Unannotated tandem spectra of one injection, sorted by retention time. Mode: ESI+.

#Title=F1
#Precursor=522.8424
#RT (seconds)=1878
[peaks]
- [239.015]=11
- [282.138]=13
- [355.179]=11
- [365.254]=12
- [366.134]=7
- [378.916]=15
- [409.216]=6
- [440.719]=15
- [454.789]=100
- [486.503]=6
- [502.859]=5
- [503.916]=11
- [505.111]=31
- [506.766]=6
END

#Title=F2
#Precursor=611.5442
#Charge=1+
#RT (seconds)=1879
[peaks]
- [221.211]=6
- [267.055]=10
- [268.001]=4
- [281.112]=7
- [282.053]=5
- [313.273]=6
- [354.995]=70
- [356.013]=100
- [372.067]=7
- [594.311]=6
END

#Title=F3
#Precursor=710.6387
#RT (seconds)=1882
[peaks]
- [411.275]=57
- [437.362]=100
- [439.398]=31
- [465.301]=16
- [467.352]=8
- [493.427]=10
- [495.268]=4
- [521.499]=4
- [549.496]=30
- [576.707]=6
- [577.435]=48
- [675.476]=9
- [680.993]=4
- [693.295]=13
END

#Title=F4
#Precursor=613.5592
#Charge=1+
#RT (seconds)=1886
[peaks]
- [281.042]=14
- [314.108]=9
- [339.243]=9
- [340.309]=14
- [342.223]=17
- [355.084]=32
- [356.112]=76
- [356.999]=83
- [358.067]=100
- [374.094]=16
- [531.016]=11
- [544.704]=85
- [578.529]=24
- [596.376]=37
END

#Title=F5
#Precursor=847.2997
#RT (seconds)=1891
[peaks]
- [547.407]=21
- [549.550]=72
- [573.603]=100
- [575.437]=79
- [577.640]=7
- [601.522]=17
- [603.371]=9
- [603.953]=5
- [702.796]=10
- [778.689]=5
- [779.544]=11
- [811.574]=19
- [829.743]=42
END

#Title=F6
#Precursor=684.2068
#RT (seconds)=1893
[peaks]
- [221.040]=4
- [267.057]=5
- [295.082]=4
- [340.907]=37
- [355.121]=19
- [428.969]=100
- [666.384]=4
END

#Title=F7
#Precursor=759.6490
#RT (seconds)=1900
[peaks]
- [281.066]=100
- [282.042]=81
- [341.187]=33
- [342.081]=12
- [355.057]=27
- [356.085]=11
- [429.086]=53
- [429.997]=23
- [438.533]=16
- [462.410]=10
- [503.117]=20
- [503.891]=60
- [609.767]=8
- [690.546]=14
END

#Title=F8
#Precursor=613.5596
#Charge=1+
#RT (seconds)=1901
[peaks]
- [222.083]=8
- [223.284]=6
- [339.363]=9
- [341.226]=5
- [355.088]=36
- [356.082]=71
- [357.143]=100
- [358.101]=74
- [544.853]=42
- [545.835]=10
- [568.098]=6
- [578.823]=6
- [595.897]=11
- [596.794]=12
END

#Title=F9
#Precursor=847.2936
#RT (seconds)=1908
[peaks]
- [243.137]=4
- [547.493]=52
- [549.493]=35
- [573.607]=100
- [575.536]=70
- [577.527]=12
- [601.483]=40
- [669.049]=5
- [786.762]=6
- [811.497]=4
- [829.477]=59
END

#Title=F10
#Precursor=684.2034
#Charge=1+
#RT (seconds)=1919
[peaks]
- [266.932]=5
- [281.047]=4
- [340.926]=35
- [355.139]=18
- [358.265]=4
- [410.345]=5
- [428.964]=100
- [502.980]=4
- [615.805]=4
END

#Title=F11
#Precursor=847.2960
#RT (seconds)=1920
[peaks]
- [547.539]=24
- [549.505]=50
- [573.500]=100
- [574.405]=3
- [575.522]=53
- [601.534]=27
- [603.590]=4
- [661.870]=5
- [695.044]=4
- [811.862]=4
- [824.553]=7
- [829.708]=57
END

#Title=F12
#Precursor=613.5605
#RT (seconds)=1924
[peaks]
- [269.049]=8
- [283.068]=9
- [314.330]=7
- [355.068]=27
- [356.113]=52
- [357.023]=98
- [358.092]=100
- [374.177]=8
- [463.106]=6
- [544.701]=22
- [578.524]=15
- [579.893]=12
- [595.637]=12
- [596.317]=15
END

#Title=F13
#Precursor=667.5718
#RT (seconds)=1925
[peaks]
- [367.341]=100
- [368.268]=35
- [370.445]=17
- [394.337]=51
- [396.148]=13
- [459.965]=13
- [488.950]=12
- [502.943]=13
- [521.775]=11
- [582.865]=14
- [599.557]=48
- [632.517]=23
- [638.134]=12
- [650.492]=55
END

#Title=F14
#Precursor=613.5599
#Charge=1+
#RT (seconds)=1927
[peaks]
- [222.160]=17
- [223.280]=6
- [282.199]=8
- [313.234]=21
- [314.218]=13
- [340.321]=13
- [354.969]=35
- [355.960]=67
- [357.006]=100
- [358.106]=81
- [437.416]=6
- [578.604]=19
- [595.655]=16
- [596.315]=11
END

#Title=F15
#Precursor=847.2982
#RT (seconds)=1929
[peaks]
- [319.273]=3
- [547.482]=35
- [549.436]=73
- [572.777]=15
- [573.582]=100
- [575.470]=62
- [577.404]=33
- [601.436]=32
- [601.939]=9
- [778.774]=9
- [811.651]=19
- [828.909]=3
- [829.851]=42
END

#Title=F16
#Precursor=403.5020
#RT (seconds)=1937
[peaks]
- [226.994]=14
- [243.134]=8
- [258.052]=8
- [276.935]=18
- [300.822]=13
- [314.868]=10
- [316.239]=9
- [328.934]=28
- [334.960]=100
- [340.961]=8
- [356.941]=20
- [358.081]=12
- [385.460]=45
- [394.090]=14
END

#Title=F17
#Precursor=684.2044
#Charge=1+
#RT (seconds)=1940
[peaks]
- [266.926]=4
- [281.034]=5
- [341.031]=28
- [355.146]=18
- [410.407]=4
- [428.970]=100
- [666.742]=5
END

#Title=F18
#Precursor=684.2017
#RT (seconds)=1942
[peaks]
- [267.077]=3
- [281.164]=4
- [341.044]=29
- [355.076]=15
- [428.949]=100
- [444.994]=5
- [666.378]=5
END

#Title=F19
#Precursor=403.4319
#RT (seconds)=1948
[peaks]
- [201.040]=7
- [227.054]=8
- [233.092]=10
- [236.779]=10
- [251.045]=10
- [258.274]=16
- [328.978]=44
- [334.847]=100
- [347.220]=9
- [356.815]=68
- [357.872]=9
- [361.848]=24
- [384.946]=31
- [386.315]=7
END

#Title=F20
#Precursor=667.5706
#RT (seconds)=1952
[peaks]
- [354.314]=13
- [367.049]=100
- [368.261]=83
- [370.241]=82
- [393.091]=6
- [521.860]=11
- [530.636]=5
- [598.808]=24
- [600.091]=5
- [603.683]=10
- [632.634]=17
- [638.866]=12
- [650.356]=25
END

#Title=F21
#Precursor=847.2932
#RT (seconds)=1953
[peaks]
- [547.615]=50
- [549.503]=95
- [573.507]=100
- [575.444]=86
- [577.529]=24
- [601.578]=30
- [631.636]=4
- [811.638]=10
- [813.309]=8
- [829.707]=68
END

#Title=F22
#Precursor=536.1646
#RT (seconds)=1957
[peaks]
- [280.982]=61
- [298.832]=5
- [502.913]=40
- [518.763]=100
END

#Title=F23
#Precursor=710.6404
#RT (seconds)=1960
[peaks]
- [409.505]=4
- [411.358]=71
- [437.318]=100
- [438.409]=7
- [439.330]=60
- [465.457]=9
- [467.269]=15
- [493.583]=5
- [521.677]=7
- [549.444]=20
- [577.206]=20
- [577.714]=25
- [642.732]=9
- [693.659]=10
END

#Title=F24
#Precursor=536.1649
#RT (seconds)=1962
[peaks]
- [221.119]=4
- [280.985]=64
- [502.870]=39
- [518.130]=5
- [518.896]=100
END

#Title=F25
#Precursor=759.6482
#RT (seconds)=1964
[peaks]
- [267.041]=7
- [268.311]=17
- [280.996]=100
- [282.060]=57
- [299.046]=7
- [299.951]=8
- [341.001]=10
- [354.960]=22
- [428.863]=12
- [429.364]=11
- [502.986]=27
- [503.830]=38
- [714.101]=15
- [742.498]=5
END

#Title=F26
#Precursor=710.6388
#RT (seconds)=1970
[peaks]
- [313.318]=5
- [411.331]=70
- [412.358]=10
- [437.367]=100
- [439.375]=46
- [465.453]=19
- [521.460]=11
- [549.538]=19
- [550.558]=11
- [577.526]=32
- [642.747]=23
- [665.815]=7
- [692.953]=5
- [693.522]=21
END

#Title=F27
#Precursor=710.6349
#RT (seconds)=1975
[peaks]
- [344.961]=6
- [411.291]=100
- [437.163]=90
- [439.314]=59
- [465.178]=13
- [467.393]=13
- [493.494]=5
- [549.595]=53
- [577.445]=63
- [675.450]=7
- [692.818]=3
- [693.349]=32
END

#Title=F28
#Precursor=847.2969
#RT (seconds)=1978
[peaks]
- [313.324]=5
- [547.471]=28
- [549.283]=54
- [573.421]=100
- [575.501]=47
- [601.600]=15
- [684.778]=7
- [811.501]=6
- [828.870]=7
- [829.616]=52
END

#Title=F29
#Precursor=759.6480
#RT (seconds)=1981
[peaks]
- [265.055]=9
- [281.085]=100
- [282.056]=63
- [341.047]=12
- [341.991]=20
- [355.089]=10
- [429.402]=7
- [429.950]=38
- [503.341]=44
- [504.130]=55
- [623.776]=8
- [742.818]=3
END

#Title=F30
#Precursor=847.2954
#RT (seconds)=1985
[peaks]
- [547.454]=9
- [549.615]=48
- [551.499]=11
- [573.447]=49
- [575.434]=100
- [577.499]=6
- [601.573]=38
- [776.869]=5
- [796.953]=11
- [829.705]=40
END

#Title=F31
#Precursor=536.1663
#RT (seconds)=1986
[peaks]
- [281.024]=39
- [502.864]=35
- [518.784]=100
END

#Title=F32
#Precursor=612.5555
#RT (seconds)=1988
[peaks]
- [221.179]=3
- [267.072]=4
- [283.077]=5
- [339.227]=10
- [341.336]=4
- [354.979]=47
- [355.998]=30
- [357.007]=100
- [373.006]=4
- [577.480]=9
- [594.716]=8
- [595.269]=5
END

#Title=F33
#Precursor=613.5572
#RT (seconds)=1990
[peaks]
- [267.091]=5
- [314.245]=8
- [340.251]=15
- [355.139]=12
- [356.095]=46
- [357.077]=82
- [358.057]=100
- [372.919]=6
- [451.731]=5
- [452.445]=5
- [492.064]=7
- [545.095]=5
- [570.825]=7
- [578.564]=17
END

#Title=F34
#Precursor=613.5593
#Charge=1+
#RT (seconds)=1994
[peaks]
- [224.090]=6
- [267.135]=5
- [283.231]=17
- [339.314]=3
- [340.230]=4
- [341.231]=4
- [355.027]=47
- [356.049]=58
- [357.025]=83
- [358.039]=100
- [436.945]=3
- [494.316]=3
- [578.482]=17
- [596.165]=14
END

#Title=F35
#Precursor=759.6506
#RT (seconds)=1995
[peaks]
- [221.047]=6
- [266.046]=11
- [281.113]=100
- [282.073]=48
- [298.340]=8
- [341.240]=14
- [355.949]=5
- [429.163]=13
- [429.958]=19
- [502.990]=24
- [503.834]=25
- [504.342]=15
- [690.633]=7
- [691.721]=7
END

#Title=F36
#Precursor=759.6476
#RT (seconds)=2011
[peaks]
- [280.993]=100
- [282.104]=32
- [298.988]=6
- [342.036]=14
- [356.188]=5
- [429.023]=5
- [429.945]=22
- [502.917]=11
- [503.958]=15
- [573.808]=7
- [592.769]=6
- [622.688]=5
- [652.284]=6
- [698.617]=7
END

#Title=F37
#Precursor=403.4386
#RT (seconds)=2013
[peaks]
- [205.140]=5
- [229.271]=12
- [328.974]=10
- [334.885]=100
- [343.017]=30
- [344.150]=21
- [344.679]=5
- [350.865]=6
- [356.982]=37
- [357.874]=6
- [367.041]=6
- [380.681]=6
- [385.311]=34
- [386.148]=16
END

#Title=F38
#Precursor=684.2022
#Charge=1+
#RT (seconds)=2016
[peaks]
- [221.138]=4
- [267.065]=6
- [281.037]=3
- [341.026]=29
- [355.094]=21
- [410.286]=4
- [428.911]=100
- [444.901]=4
END

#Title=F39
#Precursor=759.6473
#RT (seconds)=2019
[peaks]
- [252.004]=9
- [281.111]=100
- [282.110]=67
- [341.095]=9
- [341.764]=7
- [359.127]=6
- [429.100]=19
- [429.912]=19
- [430.949]=6
- [502.927]=23
- [503.911]=39
- [531.040]=6
- [586.906]=12
- [691.729]=10
END

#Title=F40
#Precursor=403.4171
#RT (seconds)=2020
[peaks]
- [250.865]=5
- [254.914]=9
- [258.113]=14
- [265.038]=6
- [277.138]=5
- [328.755]=28
- [334.935]=100
- [342.857]=8
- [345.049]=10
- [359.218]=5
- [385.150]=32
END

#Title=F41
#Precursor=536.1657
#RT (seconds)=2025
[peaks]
- [221.025]=4
- [281.006]=52
- [502.874]=50
- [518.768]=100
- [519.304]=6
END

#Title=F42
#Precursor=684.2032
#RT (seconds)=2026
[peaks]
- [221.045]=3
- [267.086]=4
- [340.966]=39
- [355.087]=18
- [358.652]=4
- [410.353]=3
- [411.324]=4
- [428.921]=100
- [666.674]=4
END

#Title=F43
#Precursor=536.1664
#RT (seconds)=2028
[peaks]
- [281.115]=52
- [298.818]=5
- [502.850]=36
- [518.771]=100
END

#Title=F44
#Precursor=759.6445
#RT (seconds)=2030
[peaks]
- [249.090]=14
- [281.046]=100
- [282.211]=58
- [298.769]=10
- [356.184]=11
- [414.825]=23
- [428.781]=31
- [429.980]=23
- [502.595]=9
- [503.145]=20
- [503.746]=29
- [623.860]=8
- [699.819]=9
- [742.141]=8
END

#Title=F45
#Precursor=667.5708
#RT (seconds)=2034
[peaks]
- [367.300]=77
- [368.246]=85
- [369.219]=16
- [492.406]=66
- [548.398]=16
- [598.364]=6
- [620.909]=9
- [623.818]=5
- [632.727]=6
- [647.683]=12
- [650.560]=100
END

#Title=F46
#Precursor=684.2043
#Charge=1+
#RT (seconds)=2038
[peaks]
- [221.153]=3
- [267.059]=6
- [340.985]=40
- [355.130]=18
- [358.870]=4
- [428.919]=100
- [494.349]=4
END

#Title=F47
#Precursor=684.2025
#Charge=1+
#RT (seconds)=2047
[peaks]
- [266.998]=7
- [340.935]=35
- [354.991]=20
- [428.918]=100
END

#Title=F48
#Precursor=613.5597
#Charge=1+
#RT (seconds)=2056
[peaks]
- [222.140]=7
- [281.136]=6
- [313.166]=9
- [340.247]=11
- [341.336]=7
- [354.947]=39
- [356.095]=67
- [357.026]=84
- [358.109]=100
- [359.193]=7
- [373.878]=8
- [480.566]=9
- [545.580]=9
- [578.551]=23
END

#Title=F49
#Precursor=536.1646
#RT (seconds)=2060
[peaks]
- [281.004]=54
- [298.691]=5
- [502.831]=34
- [518.778]=100
END

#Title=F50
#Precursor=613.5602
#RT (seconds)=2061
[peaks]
- [221.251]=7
- [282.075]=7
- [283.079]=9
- [340.392]=11
- [355.018]=24
- [356.094]=100
- [357.012]=81
- [358.069]=87
- [373.919]=7
- [403.231]=7
- [545.834]=11
- [578.623]=17
- [579.777]=6
- [596.024]=12
END

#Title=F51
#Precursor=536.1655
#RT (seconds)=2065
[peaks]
- [280.992]=52
- [298.823]=5
- [502.956]=38
- [518.804]=100
END

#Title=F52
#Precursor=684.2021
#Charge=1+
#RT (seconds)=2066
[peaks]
- [220.979]=4
- [267.029]=4
- [340.971]=40
- [354.969]=24
- [383.388]=4
- [428.944]=100
END

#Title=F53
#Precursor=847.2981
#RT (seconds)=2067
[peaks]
- [295.945]=6
- [313.353]=14
- [547.540]=30
- [549.505]=37
- [551.420]=6
- [573.533]=81
- [574.778]=5
- [575.498]=38
- [601.617]=24
- [811.591]=7
- [829.526]=100
- [830.127]=6
END

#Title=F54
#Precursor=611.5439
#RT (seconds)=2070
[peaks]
- [221.032]=5
- [266.996]=12
- [268.055]=5
- [280.999]=11
- [282.130]=7
- [313.299]=4
- [340.160]=3
- [354.994]=69
- [356.007]=100
- [371.799]=9
- [576.462]=6
- [577.730]=3
- [593.853]=7
END

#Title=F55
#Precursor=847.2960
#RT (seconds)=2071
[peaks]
- [547.451]=13
- [549.464]=98
- [550.322]=13
- [573.634]=86
- [575.490]=100
- [601.540]=14
- [618.777]=7
- [674.503]=9
- [684.405]=10
- [746.091]=5
- [783.502]=9
- [807.496]=13
- [829.137]=39
- [829.857]=74
END

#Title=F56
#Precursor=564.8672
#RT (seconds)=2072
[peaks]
- [229.000]=4
- [304.330]=10
- [337.043]=8
- [350.943]=10
- [406.226]=9
- [428.233]=9
- [438.687]=10
- [477.091]=4
- [496.886]=23
- [504.727]=4
- [518.778]=10
- [529.415]=45
- [545.857]=13
- [547.272]=100
END

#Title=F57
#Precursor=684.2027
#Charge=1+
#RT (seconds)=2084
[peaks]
- [221.106]=4
- [266.957]=7
- [281.103]=4
- [340.996]=32
- [355.021]=25
- [384.263]=4
- [410.490]=5
- [428.967]=100
- [445.003]=4
END

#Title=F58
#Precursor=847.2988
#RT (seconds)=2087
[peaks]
- [547.514]=21
- [549.335]=68
- [573.458]=86
- [575.414]=100
- [577.602]=17
- [600.993]=9
- [601.562]=28
- [779.058]=6
- [787.690]=7
- [829.594]=78
END

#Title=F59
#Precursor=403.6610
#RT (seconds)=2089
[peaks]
- [226.867]=7
- [253.018]=15
- [266.999]=15
- [311.097]=11
- [315.225]=6
- [329.137]=15
- [334.857]=100
- [336.021]=32
- [343.009]=9
- [356.950]=9
- [367.110]=16
- [368.133]=9
- [383.078]=13
- [385.181]=35
END

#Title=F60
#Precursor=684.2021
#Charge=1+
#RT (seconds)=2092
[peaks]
- [267.057]=6
- [341.017]=33
- [355.065]=20
- [358.887]=4
- [428.944]=100
END

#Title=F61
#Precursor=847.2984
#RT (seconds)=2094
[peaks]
- [549.413]=44
- [573.512]=97
- [575.585]=100
- [577.770]=6
- [601.530]=11
- [778.777]=6
- [779.458]=13
- [801.503]=5
- [829.716]=50
END

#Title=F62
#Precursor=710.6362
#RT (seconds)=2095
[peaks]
- [337.267]=17
- [409.311]=7
- [411.278]=46
- [412.367]=9
- [437.274]=100
- [439.469]=81
- [465.440]=31
- [467.299]=17
- [521.500]=5
- [549.385]=38
- [577.624]=60
- [692.817]=9
- [693.430]=29
END

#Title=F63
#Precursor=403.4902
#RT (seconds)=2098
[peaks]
- [175.173]=9
- [229.039]=8
- [255.049]=4
- [320.871]=4
- [329.123]=12
- [334.953]=100
- [335.864]=5
- [342.929]=9
- [346.216]=4
- [360.403]=6
- [383.017]=8
- [385.187]=19
- [385.926]=18
END

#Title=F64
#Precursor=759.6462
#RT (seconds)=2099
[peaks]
- [266.052]=6
- [266.917]=10
- [281.080]=100
- [282.048]=48
- [286.217]=5
- [298.681]=7
- [325.132]=7
- [341.106]=5
- [342.028]=15
- [355.044]=9
- [429.146]=22
- [429.715]=19
- [502.829]=12
- [503.894]=26
END

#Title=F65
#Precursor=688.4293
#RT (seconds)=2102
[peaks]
- [268.963]=14
- [325.045]=19
- [345.364]=5
- [389.455]=5
- [414.182]=7
- [430.081]=31
- [430.814]=49
- [431.818]=5
- [433.112]=100
- [527.636]=6
- [602.818]=8
- [628.364]=5
- [642.327]=14
- [670.768]=11
END

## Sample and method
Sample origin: Mus musculus
Acquired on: LTQ-FT Thermo Scientific
Study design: Lipid droplets were isolated from hepatocytes of mice that were fed normal chow, fasted, or fed a high-fat diet. Lipidomic profiles of triacylglycerols and phospholipids were compared to see how nutritional stress changes the lipid droplet lipidome.
Method: TG positive mode LC-MS, LTQ ion trap
Treatment: fed high-fat diet
Material: hepatocyte lipid droplets
Genotype: wild type
Dataset: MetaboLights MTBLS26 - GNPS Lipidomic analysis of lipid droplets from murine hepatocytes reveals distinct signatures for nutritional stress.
